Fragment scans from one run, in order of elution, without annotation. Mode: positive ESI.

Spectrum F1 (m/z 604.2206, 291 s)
[[213.1231,100], [296.1968,57], [197.1283,50], [395.2647,31], [169.1335,24], [116.0697,10], [214.1265,9], [245.1283,8], [367.2700,8], [297.1996,7], [217.1336,6], [360.1922,6], [396.2680,5], [198.1312,5]]

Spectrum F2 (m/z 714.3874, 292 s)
[[312.1912,100], [427.2554,88], [213.1235,63], [217.1181,61], [211.1437,45], [597.3233,42], [116.0698,42], [183.1491,41], [498.3182,36], [398.2470,29], [712.3870,25], [214.1269,25], [497.3150,24], [298.1758,22]]

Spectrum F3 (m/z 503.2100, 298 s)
[[229.0970,100], [184.0758,44], [213.1232,19], [116.0697,14], [230.1002,13], [183.0919,11], [390.1798,10], [130.0649,9], [503.2139,8], [185.0784,7], [266.1025,6], [188.0705,6], [136.0749,5], [283.1436,5]]

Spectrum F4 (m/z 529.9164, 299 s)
[[213.1233,100], [326.2077,20], [419.2280,7], [391.2350,5], [116.0693,4], [529.9190,4], [214.1265,4], [211.1442,4], [243.1339,3]]

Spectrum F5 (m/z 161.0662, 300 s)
[[143.0598,100], [144.0672,34], [116.0488,28], [117.0563,23], [142.0530,7], [145.0710,4], [118.0595,3]]

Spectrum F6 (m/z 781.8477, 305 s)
[[213.1225,100], [116.0695,67], [438.1507,55], [230.1133,49], [551.2330,47], [668.3125,37], [433.1538,27], [778.4436,25], [669.3128,20], [556.2753,19], [670.3408,19], [214.1258,18], [650.3013,18], [231.0989,16]]

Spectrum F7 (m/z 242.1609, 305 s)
[[238.1346,100], [120.0790,85], [105.0677,55], [130.0629,55], [154.0725,54], [103.0535,44], [239.1380,42], [98.0583,34], [167.0731,30], [157.0760,30], [121.0819,27], [169.0761,25], [110.0692,24], [158.0600,18]]

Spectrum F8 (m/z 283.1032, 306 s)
[[220.0884,100], [192.0932,87], [130.0648,59], [191.0859,55], [144.0440,34], [122.0593,26], [211.1226,25], [203.0862,23], [157.0762,22], [239.1172,22], [202.0768,21], [182.0959,21], [204.0919,18], [221.0922,18]]

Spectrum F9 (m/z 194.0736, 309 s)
[[164.1064,100], [157.0592,96], [169.1330,91], [163.0876,62], [132.0431,57], [191.0859,56], [188.0179,55], [128.0483,49], [130.0632,47], [98.0589,44], [154.0733,42], [124.1111,36], [144.0443,36], [101.0169,35]]

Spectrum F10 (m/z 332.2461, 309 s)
[[142.0856,100], [114.0903,84], [326.2435,50], [112.0861,38], [213.1597,32], [225.1717,23], [185.1649,19], [220.1673,17], [196.1324,14], [227.1756,10], [276.7091,9], [255.1699,8], [327.2488,8], [143.0887,8]]

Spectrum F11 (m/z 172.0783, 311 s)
[[130.0643,100], [103.0528,24], [132.0438,11], [128.0491,10], [117.0568,9], [131.0671,7], [118.0645,5], [146.0596,4], [104.0486,4], [169.0754,3], [129.0502,3], [115.0537,2], [105.0432,2]]

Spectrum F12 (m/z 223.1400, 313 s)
[[120.0794,100], [139.0865,68], [191.0867,49], [221.0697,33], [118.0642,32], [111.0550,22], [103.0522,21], [136.1106,21], [192.0893,20], [115.0523,18], [140.0894,17], [193.1699,17], [193.0970,17], [123.0930,16]]

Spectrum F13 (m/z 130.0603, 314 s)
[[103.0534,100], [105.0453,15], [95.0482,9], [104.0556,9], [112.9541,9], [102.0495,7], [105.0667,6], [128.0503,5], [105.8993,3], [121.0747,3]]

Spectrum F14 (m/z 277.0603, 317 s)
[[132.0109,100], [220.0879,53], [192.0930,49], [191.0849,33], [118.0642,29], [130.0641,28], [117.0564,23], [162.0370,22], [203.0856,22], [104.0152,20], [114.0000,18], [249.0685,15], [202.0773,13], [160.0227,12]]

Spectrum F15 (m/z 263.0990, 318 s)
[[213.1377,100], [118.0646,100], [145.0753,97], [130.0643,75], [259.1442,43], [120.0795,34], [214.1440,32], [139.0854,32], [157.0765,23], [192.0939,18], [156.0795,18], [144.0814,18], [103.0525,16], [119.0677,16]]

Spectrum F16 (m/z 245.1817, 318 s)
[[172.0871,100], [198.0657,76], [120.0794,67], [103.0530,54], [130.0651,46], [170.0710,44], [243.0898,39], [154.0724,36], [144.0438,28], [116.0494,27], [142.0644,26], [197.0706,25], [145.0744,25], [98.0594,24]]

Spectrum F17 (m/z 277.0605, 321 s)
[[132.0105,100], [220.0884,49], [192.0932,44], [191.0858,23], [118.0637,23], [130.0646,20], [113.9997,19], [162.0374,18], [104.0154,18], [117.0564,17], [249.0687,16], [203.0853,14], [145.0753,11], [144.0805,10]]

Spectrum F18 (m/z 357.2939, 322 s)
[[116.0696,100], [132.0108,24], [227.1039,24], [220.0881,23], [134.0961,23], [110.0701,17], [195.1488,17], [129.1019,16], [130.0640,16], [120.0792,16], [144.0430,12], [96.0796,11], [117.0720,11], [147.1114,11]]

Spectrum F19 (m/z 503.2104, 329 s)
[[229.0970,100], [184.0755,47], [230.1003,12], [183.0916,12], [130.0643,10], [188.0705,6], [185.0788,6], [503.2140,4], [283.1438,4], [257.0917,3], [199.1073,3], [159.0920,3], [328.1655,2], [156.0800,2]]

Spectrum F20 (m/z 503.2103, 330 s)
[[229.0971,100], [184.0757,46], [230.1004,14], [183.0918,10], [130.0644,9], [188.0705,7], [185.0789,6], [503.2133,5], [283.1446,4], [328.1656,4], [159.0919,3], [257.0926,3], [199.1073,3], [116.0694,3]]

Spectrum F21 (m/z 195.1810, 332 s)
[[109.0750,100], [152.1301,47], [153.1341,6], [98.0595,5], [110.0779,4], [154.0735,4], [107.0477,3], [135.0437,3], [165.1378,2], [123.0893,2], [95.0839,2]]

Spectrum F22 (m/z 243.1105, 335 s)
[[120.0801,100], [197.1075,67], [234.1022,66], [197.0941,61], [98.0583,58], [240.1486,58], [154.0726,50], [130.0636,48], [239.0510,44], [103.0533,39], [154.0507,35], [241.0668,33], [233.0959,33], [240.0627,30]]

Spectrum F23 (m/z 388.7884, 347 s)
[[142.0856,100], [326.2437,63], [114.0903,50], [276.7096,39], [112.0860,34], [220.1673,33], [225.1706,25], [213.1597,25], [333.2517,23], [196.1331,20], [185.1646,18], [340.2598,18], [255.1699,17], [227.1755,15]]

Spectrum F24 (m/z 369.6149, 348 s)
[[143.1173,100], [171.1129,63], [260.1966,48], [129.1012,45], [365.9525,45], [366.2867,40], [147.1120,31], [213.1596,27], [359.2655,22], [363.9480,18], [185.1645,18], [312.2280,13], [270.1809,13], [294.8917,12]]

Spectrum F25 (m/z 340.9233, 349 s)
[[212.1185,100], [306.1707,66], [187.1065,36], [299.1590,36], [234.1240,34], [199.1075,33], [154.0854,32], [223.1091,31], [128.1069,27], [339.1899,24], [116.0706,23], [213.1212,23], [144.0424,23], [315.1463,22]]

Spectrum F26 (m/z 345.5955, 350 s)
[[306.1701,100], [212.1182,53], [306.6725,34], [199.1082,18], [128.1064,16], [299.1604,15], [187.1083,13], [325.1415,13], [343.1516,13], [343.2099,11], [130.0854,9], [154.0850,9], [213.1208,9], [342.1477,8]]

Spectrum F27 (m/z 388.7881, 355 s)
[[229.0969,100], [184.0757,74], [275.1387,63], [188.1426,48], [116.0696,43], [142.0854,32], [273.1584,27], [245.1641,25], [130.0644,23], [149.0227,23], [132.0803,22], [129.1010,21], [276.7094,20], [309.1788,19]]

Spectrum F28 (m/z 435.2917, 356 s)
[[435.2941,100], [279.1699,81], [116.0697,64], [143.1172,45], [171.1122,45], [149.0221,24], [144.0440,20], [128.1058,20], [269.1848,18], [166.0873,18], [213.1600,17], [270.1820,17], [388.2592,16], [185.1641,14]]

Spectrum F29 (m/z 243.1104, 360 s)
[[220.1120,100], [197.1096,46], [120.0799,9], [221.1124,6], [183.0928,5], [140.1416,4], [147.0548,3], [204.0880,3], [205.0961,3], [154.0705,3], [162.9734,3], [95.0853,3], [198.1104,2], [201.1362,2]]

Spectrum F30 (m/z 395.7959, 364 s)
[[142.0855,100], [326.2437,67], [114.0902,49], [340.2591,43], [213.1594,29], [112.0856,28], [374.2906,22], [227.1759,22], [185.1647,21], [276.7092,20], [220.1675,20], [255.1704,16], [283.7180,14], [196.1326,13]]

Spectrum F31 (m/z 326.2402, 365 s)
[[129.1012,100], [152.9462,94], [115.0539,84], [130.0657,70], [144.0440,56], [208.1110,54], [184.0752,54], [117.0581,49], [134.9787,40], [130.0854,39], [120.0796,38], [103.0527,37], [148.0233,36], [106.0639,35]]

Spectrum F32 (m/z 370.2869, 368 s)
[[370.2901,100], [364.2863,21], [129.1014,12], [364.9531,7], [294.8920,6], [257.1965,4], [295.2261,3], [358.9447,3], [335.7464,2], [365.2861,2], [97.0998,2], [312.2891,2], [289.2168,2], [294.2781,1]]

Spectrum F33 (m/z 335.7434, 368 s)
[[171.1492,100], [260.1967,91], [147.1120,76], [185.1648,71], [213.1599,59], [199.1440,44], [129.1013,38], [130.0854,36], [312.2287,12], [261.1987,11], [172.1517,10], [186.1674,10], [214.1630,9], [242.1861,8]]

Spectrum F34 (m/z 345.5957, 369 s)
[[212.1181,100], [294.1229,84], [294.8917,32], [343.2138,29], [210.1843,23], [257.1955,19], [144.0444,19], [343.1613,18], [213.1217,17], [116.0688,15], [300.2023,14], [129.1029,14], [204.0325,13], [266.1277,12]]

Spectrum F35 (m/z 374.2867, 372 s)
[[374.2900,100], [370.2897,81], [370.9584,55], [129.1015,34], [364.2866,20], [364.9544,17], [371.2921,12], [368.2866,11], [257.1970,10], [294.8922,8], [295.2263,8], [365.2871,6], [368.9511,5], [355.1406,4]]

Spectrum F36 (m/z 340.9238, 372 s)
[[230.0792,100], [129.1006,86], [294.1235,71], [294.1618,66], [331.9191,64], [116.0706,43], [134.9549,40], [266.1273,27], [213.1229,25], [238.0536,24], [295.2263,23], [281.1665,23], [337.9289,23], [286.2261,22]]

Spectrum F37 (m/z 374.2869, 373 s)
[[374.2898,100], [370.2899,47], [370.9585,36], [129.1016,22], [364.2863,10], [368.2856,8], [364.9534,8], [257.1963,6], [371.2935,6], [294.8923,6], [368.9514,5], [355.1402,4], [295.2271,3], [324.2890,3]]

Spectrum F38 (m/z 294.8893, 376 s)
[[129.1015,100], [120.0801,67], [130.0852,26], [144.0429,21], [222.1263,16], [294.8927,15], [147.1110,15], [95.0848,14], [267.1472,14], [130.1049,12], [257.1960,11], [275.2065,11], [266.2049,10], [258.1946,10]]

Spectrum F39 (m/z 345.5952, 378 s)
[[329.1131,100], [144.0437,24], [294.1237,18], [204.0325,18], [198.1481,16], [218.0450,15], [257.1287,9], [330.1181,9], [129.1013,7], [319.0755,7], [240.1221,6], [301.1198,6], [152.1428,5], [267.1141,5]]

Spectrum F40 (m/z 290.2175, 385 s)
[[129.1019,100], [132.0800,74], [178.0857,72], [105.0687,20], [130.0857,16], [257.1960,15], [95.0839,15], [179.0902,11], [275.2078,11], [101.1058,11], [130.0645,10], [109.1001,10], [258.1819,9], [222.1608,9]]

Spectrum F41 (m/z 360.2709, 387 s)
[[129.1011,100], [354.2692,79], [281.1177,74], [116.0703,61], [144.0441,61], [276.7091,55], [133.0606,45], [257.1974,44], [220.0861,39], [147.1120,36], [326.2421,36], [205.1007,33], [263.1078,33], [327.2454,31]]

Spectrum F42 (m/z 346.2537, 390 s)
[[144.0435,100], [160.0220,96], [319.0749,81], [129.1004,76], [201.0486,42], [144.0784,29], [143.0604,27], [162.0369,23], [257.1951,22], [275.0865,20], [247.0567,16], [145.0478,15], [160.0622,14], [130.0854,14]]

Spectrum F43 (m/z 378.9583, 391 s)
[[378.9617,100], [374.9620,26], [375.2964,24], [129.1013,15], [372.9586,12], [373.2912,10], [369.2927,6], [368.9586,5], [294.8925,5], [376.7796,5], [257.1959,5], [375.9656,4], [295.2264,3], [377.2822,3]]

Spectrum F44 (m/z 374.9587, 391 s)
[[374.9619,100], [129.1014,20], [368.9580,18], [369.2904,15], [372.9584,8], [294.8918,8], [373.2889,6], [257.1972,5], [295.2255,5], [363.2823,4], [97.0998,2], [95.0845,2], [326.3040,2], [369.9594,2]]

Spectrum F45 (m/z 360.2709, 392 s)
[[349.2766,100], [349.7791,52], [327.2637,33], [129.1007,24], [338.2666,20], [144.0432,18], [358.2837,17], [281.1030,17], [327.7625,16], [332.2609,15], [341.1864,15], [220.0852,14], [323.2538,12], [350.2802,12]]

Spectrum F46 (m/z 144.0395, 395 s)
[[116.0482,100], [118.0640,24], [103.0535,12], [114.0416,11], [117.0692,11], [105.0401,11], [117.0581,11], [113.0280,11], [126.0211,10], [116.9728,9], [134.0628,9], [105.0273,9], [117.9440,8], [127.0154,8]]

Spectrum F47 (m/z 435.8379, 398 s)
[[435.8412,100], [129.1014,23], [426.8364,15], [257.1972,10], [427.3366,9], [147.1125,6], [275.2082,6], [312.2897,5], [403.3017,4], [130.0856,4], [322.7444,4], [385.2915,3], [427.8360,3], [101.1061,2]]

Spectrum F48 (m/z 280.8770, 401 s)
[[220.0882,100], [129.1015,61], [257.1968,22], [205.1008,21], [221.0916,20], [235.1118,17], [192.0941,11], [203.0852,8], [95.0839,8], [263.1065,7], [195.0623,6], [277.1687,6], [115.0853,5], [130.1050,5]]

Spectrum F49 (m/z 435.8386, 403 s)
[[435.8404,100], [129.1018,34], [257.1973,13], [426.8365,12], [322.7455,10], [434.1535,8], [144.0445,8], [147.1132,8], [130.0861,7], [275.2077,7], [312.2902,7], [149.0226,6], [116.0686,6], [427.3337,6]]

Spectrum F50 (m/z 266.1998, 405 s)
[[129.1024,100], [220.0892,79], [95.0837,70], [130.0862,31], [257.1967,31], [152.0137,30], [109.1011,29], [195.0972,27], [105.0303,27], [147.1140,24], [258.1925,24], [105.0718,23], [191.1127,23], [193.1533,22]]

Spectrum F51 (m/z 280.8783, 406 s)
[[220.0884,100], [129.1014,40], [205.1013,23], [235.1109,22], [221.0920,20], [257.1967,16], [192.0936,11], [203.0859,10], [115.0850,8], [95.0842,8], [263.1073,7], [222.1583,4], [149.0732,4], [240.1702,4]]

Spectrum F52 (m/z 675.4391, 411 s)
[[213.1233,100], [463.3279,37], [364.2597,22], [675.4438,18], [265.1907,11], [464.3312,11], [237.1957,11], [214.1262,10], [138.1263,8], [116.0693,7], [435.3316,6], [336.2642,6], [365.2643,5], [312.1914,3]]

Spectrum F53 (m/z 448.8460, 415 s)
[[448.8485,100], [129.1013,26], [439.8442,14], [440.3438,12], [257.1981,10], [275.2076,8], [147.1121,7], [130.0857,6], [338.3037,5], [403.3032,4], [385.2976,4], [322.7457,4], [440.8459,3], [266.2048,3]]

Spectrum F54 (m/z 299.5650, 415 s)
[[129.1015,100], [257.1974,26], [275.2083,23], [266.2026,22], [130.0857,14], [147.1123,13], [95.0846,13], [101.1060,9], [109.0999,7], [130.1039,7], [285.8877,6], [274.8764,6], [280.8799,6], [293.8987,6]]

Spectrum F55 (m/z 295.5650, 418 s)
[[129.1013,100], [257.1972,32], [266.2019,31], [275.2084,29], [289.8994,17], [130.0856,14], [147.1127,13], [95.0843,12], [266.7043,9], [240.1708,8], [290.2327,8], [101.1061,8], [258.1891,8], [130.1037,8]]

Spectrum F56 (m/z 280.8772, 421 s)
[[220.0880,100], [129.1013,22], [205.1005,21], [221.0914,18], [235.1119,16], [192.0928,11], [203.0862,8], [95.0841,6], [257.1967,5], [263.1071,5], [206.1044,4], [236.1141,4], [101.1061,3], [204.0930,3]]

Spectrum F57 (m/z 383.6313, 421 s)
[[379.9675,100], [380.3020,59], [129.1013,58], [303.0983,32], [294.8898,21], [308.9736,20], [257.1970,20], [376.7818,19], [373.9642,16], [214.9887,16], [367.1384,16], [95.0844,15], [377.9646,13], [220.0881,13]]

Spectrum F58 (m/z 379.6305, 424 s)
[[129.1013,100], [373.9628,82], [377.7934,59], [294.8925,46], [376.7799,32], [257.1967,30], [368.2896,25], [303.0985,25], [374.2968,23], [367.9554,19], [372.9598,16], [368.7874,12], [377.9634,12], [354.2694,11]]

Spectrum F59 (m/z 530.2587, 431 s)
[[129.1006,100], [174.0545,76], [116.0690,64], [144.0437,62], [331.0931,56], [528.3279,48], [439.3300,43], [213.1233,37], [243.0826,36], [120.0780,35], [438.2996,35], [102.0656,34], [320.1270,32], [378.2914,32]]

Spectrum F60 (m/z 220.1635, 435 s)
[[191.0858,100], [192.0902,30], [134.9565,21], [189.0690,19], [107.0490,12], [138.9979,11], [103.0052,10], [135.9268,8], [161.0939,8], [212.0755,7], [108.0870,7], [130.0633,7], [145.0417,7], [145.0639,6]]

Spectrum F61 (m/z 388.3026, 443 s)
[[388.3059,100], [385.2917,17], [129.1012,12], [382.3003,10], [385.7924,9], [308.9757,6], [382.9676,4], [149.0223,4], [385.1454,4], [230.9612,4], [386.2942,4], [214.9864,4], [273.0316,4], [374.2872,3]]

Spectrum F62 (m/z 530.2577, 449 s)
[[294.1238,100], [130.0644,48], [276.1138,19], [159.0916,17], [295.1263,16], [413.1826,16], [266.1283,15], [312.1342,9], [177.0637,9], [131.0690,7], [270.1254,7], [296.1240,7], [144.0648,7], [355.6739,6]]

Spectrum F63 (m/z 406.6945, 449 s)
[[406.6975,100], [350.1545,25], [350.6573,10], [397.6902,9], [384.6855,7], [130.0646,7], [284.1157,5], [327.1541,5], [328.1414,5], [398.1928,4], [341.1483,4], [375.6813,3], [351.1577,3], [385.1856,3]]

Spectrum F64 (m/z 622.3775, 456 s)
[[213.1233,100], [267.2079,12], [239.2135,12], [197.1268,9], [214.1286,9], [311.1951,8], [366.2711,7], [159.0928,7], [312.1914,6], [367.1354,6], [283.2010,5], [325.1098,5], [116.0719,5], [485.7802,4]]

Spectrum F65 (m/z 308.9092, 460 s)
[[129.1020,100], [136.9745,36], [95.0836,32], [275.2103,18], [101.1049,17], [193.0965,16], [147.1120,15], [130.0845,13], [109.0995,12], [258.1801,12], [103.0052,9], [154.9822,9], [95.0472,8], [257.1971,8]]

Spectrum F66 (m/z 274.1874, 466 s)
[[144.0809,100], [114.0895,91], [185.1658,72], [150.1266,55], [159.0707,50], [129.1018,32], [144.0440,30], [131.1198,27], [115.0520,26], [105.0680,25], [130.0635,25], [154.1236,25], [158.0603,24], [160.0734,24]]

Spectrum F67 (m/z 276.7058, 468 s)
[[220.0886,100], [192.0937,41], [205.1007,21], [203.0859,17], [235.1109,13], [191.0876,8], [221.0941,7], [129.1015,5], [197.1276,5], [150.1293,4], [204.0933,4], [263.1075,4], [185.1656,3], [231.0791,3]]

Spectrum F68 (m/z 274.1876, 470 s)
[[107.0093,100], [114.0901,100], [197.1296,90], [194.9918,84], [257.1943,84], [144.0782,83], [147.1140,79], [152.0026,74], [160.9055,64], [135.9266,61], [150.1292,61], [182.0821,61], [115.0546,60], [139.0007,60]]

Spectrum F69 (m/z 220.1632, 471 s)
[[191.0862,100], [133.0100,22], [95.0841,18], [202.0778,18], [209.0102,18], [134.9570,17], [192.0007,16], [150.9519,15], [192.0954,13], [144.0786,13], [103.0050,12], [132.0553,12], [134.9117,12], [123.9845,12]]

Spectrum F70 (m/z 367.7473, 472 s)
[[144.0438,100], [114.0902,98], [129.1003,74], [213.1581,55], [185.1646,44], [142.0852,43], [143.1179,38], [130.0640,35], [199.0091,35], [120.9942,33], [208.1100,33], [109.1025,31], [275.2085,31], [192.0930,30]]

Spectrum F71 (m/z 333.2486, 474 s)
[[326.2440,100], [220.1679,67], [150.1291,37], [196.1330,34], [213.1598,32], [185.1650,28], [235.1804,27], [276.7099,18], [114.0904,14], [327.2473,13], [105.0687,10], [142.0857,7], [122.0955,7], [277.2115,5]]

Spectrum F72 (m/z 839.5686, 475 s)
[[326.2437,100], [439.3277,47], [196.1328,19], [552.4120,18], [327.2469,17], [213.1597,13], [440.3308,11], [665.4939,10], [142.0855,5], [553.4138,5], [185.1647,5], [666.4975,4], [227.1752,3], [197.1358,2]]

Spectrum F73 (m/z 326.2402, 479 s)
[[249.0876,100], [185.1642,47], [213.1586,44], [255.0895,42], [246.0804,42], [114.0907,39], [310.0985,38], [95.0841,34], [250.0906,33], [152.9509,31], [101.0004,30], [129.1001,30], [166.0765,30], [173.9982,27]]

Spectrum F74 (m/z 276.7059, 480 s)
[[220.0882,100], [192.0935,32], [150.1292,19], [205.1011,15], [235.1112,13], [185.1650,11], [203.0856,11], [114.0901,9], [191.0856,7], [213.1604,6], [181.1011,5], [202.0771,5], [196.1327,4], [231.0800,4]]

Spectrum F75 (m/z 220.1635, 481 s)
[[149.0230,100], [192.0926,55], [191.0863,48], [134.9553,47], [203.0879,13], [142.0383,13], [189.0699,11], [105.0699,10], [181.1005,10], [132.9405,10], [139.0018,9], [140.0365,9], [217.1093,9], [101.0612,8]]

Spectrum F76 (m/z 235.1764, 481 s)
[[105.0684,100], [155.0688,90], [192.0934,88], [219.0798,86], [220.0884,84], [214.1118,80], [136.9208,76], [142.9986,76], [185.0579,76], [203.0809,76], [141.9692,74], [178.9172,74], [118.9732,68], [191.0859,64]]

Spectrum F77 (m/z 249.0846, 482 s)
[[120.0814,100], [98.0593,67], [134.9781,48], [153.8922,43], [154.0743,41], [166.0508,41], [191.0829,37], [95.0843,37], [178.0797,37], [192.0971,37], [168.9174,34], [164.1054,30], [132.0998,30], [142.0346,30]]

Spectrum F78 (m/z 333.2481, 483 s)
[[114.0900,100], [142.0854,93], [326.2435,83], [220.1674,79], [213.1598,57], [196.1333,50], [235.1810,37], [105.0691,33], [150.1294,30], [122.0946,23], [255.1705,22], [185.1663,21], [276.7102,17], [234.1473,13]]

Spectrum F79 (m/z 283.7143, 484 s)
[[220.0883,100], [228.2323,84], [192.0935,39], [205.1013,23], [221.0923,20], [269.0753,19], [203.0853,18], [235.1120,17], [193.0982,12], [191.0854,10], [204.0904,5], [219.0801,5], [100.1103,4], [129.1008,4]]

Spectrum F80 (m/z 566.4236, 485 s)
[[326.2420,100], [210.1478,70], [196.1337,57], [566.4283,39], [129.1013,34], [327.2458,34], [328.1683,31], [447.9522,24], [420.9267,23], [174.0515,20], [516.9835,18], [213.1590,17], [414.0235,17], [439.3196,17]]

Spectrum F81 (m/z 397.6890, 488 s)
[[397.6922,100], [341.1502,25], [130.0648,11], [318.1466,10], [341.6509,10], [332.1460,7], [275.1092,6], [388.6884,6], [327.1548,5], [284.1148,5], [375.6787,5], [319.1377,5], [321.1124,5], [376.6849,4]]

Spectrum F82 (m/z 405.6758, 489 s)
[[130.0643,100], [213.1586,20], [326.1333,14], [338.0581,13], [114.0902,12], [126.0543,12], [365.0849,10], [170.0593,9], [312.2283,8], [196.1339,8], [304.1191,7], [100.1105,7], [196.9999,6], [185.1657,6]]

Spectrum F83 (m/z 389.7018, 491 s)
[[144.0436,100], [130.0647,33], [136.9728,24], [145.0473,11], [159.0923,11], [227.0253,8], [356.1044,6], [211.0505,6], [288.1450,6], [213.1622,6], [149.0229,5], [185.0717,5], [185.1632,5], [100.1125,4]]

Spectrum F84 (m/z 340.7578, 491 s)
[[100.1109,100], [157.1369,23], [114.0901,18], [185.1650,16], [213.1599,13], [196.1335,11], [105.0691,11], [227.1756,11], [199.1808,11], [210.1490,10], [235.1805,8], [128.1060,6], [101.1136,6], [142.0853,5]]

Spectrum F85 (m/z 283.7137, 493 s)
[[220.0881,100], [192.0939,27], [221.0926,16], [235.1108,15], [205.1012,14], [203.0850,12], [100.1110,11], [193.0978,9], [191.0858,7], [204.0910,6], [267.1124,6], [190.0773,4], [129.1008,4], [114.0907,3]]

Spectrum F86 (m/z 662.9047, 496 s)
[[329.1837,100], [356.2172,98], [455.2866,84], [187.1093,43], [328.2244,39], [442.2687,32], [239.1395,29], [381.1529,28], [370.2332,27], [568.3727,27], [330.1850,27], [342.2001,26], [469.3025,23], [357.2211,22]]

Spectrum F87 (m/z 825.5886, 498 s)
[[326.2434,100], [439.3275,52], [552.4110,24], [196.1329,20], [327.2467,19], [213.1595,14], [440.3306,13], [665.4943,8], [553.4142,7], [185.1647,6], [142.0856,4], [666.4973,3], [227.1754,3], [197.1364,2]]

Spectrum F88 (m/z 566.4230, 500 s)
[[326.2444,100], [210.1488,73], [424.7966,57], [439.3280,51], [566.4225,37], [340.2540,35], [185.1635,35], [211.1498,27], [517.0268,25], [116.0679,24], [186.1665,24], [277.2149,24], [196.1315,24], [198.1416,23]]

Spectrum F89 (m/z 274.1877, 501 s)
[[144.0796,100], [107.0085,30], [182.0842,16], [191.0891,14], [165.9358,13], [115.0533,13], [103.0516,12], [106.0756,12], [134.9166,11], [185.1684,11], [143.0742,11], [128.0562,11], [145.0730,10], [121.0638,10]]

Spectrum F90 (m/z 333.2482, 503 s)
[[326.2437,100], [220.1676,62], [213.1590,61], [185.1623,45], [147.1122,38], [179.9612,37], [114.0915,29], [150.1263,26], [171.1493,26], [276.7078,25], [142.0843,23], [197.9751,23], [327.2513,22], [129.1035,21]]

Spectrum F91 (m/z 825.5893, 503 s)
[[326.2438,100], [439.3279,50], [552.4123,23], [327.2466,18], [196.1331,17], [213.1596,12], [440.3314,12], [665.4931,8], [553.4152,8], [185.1644,5], [142.0862,4], [666.4984,3], [227.1753,3], [328.2503,2]]

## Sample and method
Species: Photorhabdus or Xenorhabdus
Acquired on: impact
Preparation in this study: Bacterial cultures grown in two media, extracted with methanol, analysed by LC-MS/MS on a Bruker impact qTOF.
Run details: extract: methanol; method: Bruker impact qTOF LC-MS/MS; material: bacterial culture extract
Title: PhotoXeno Thai screen
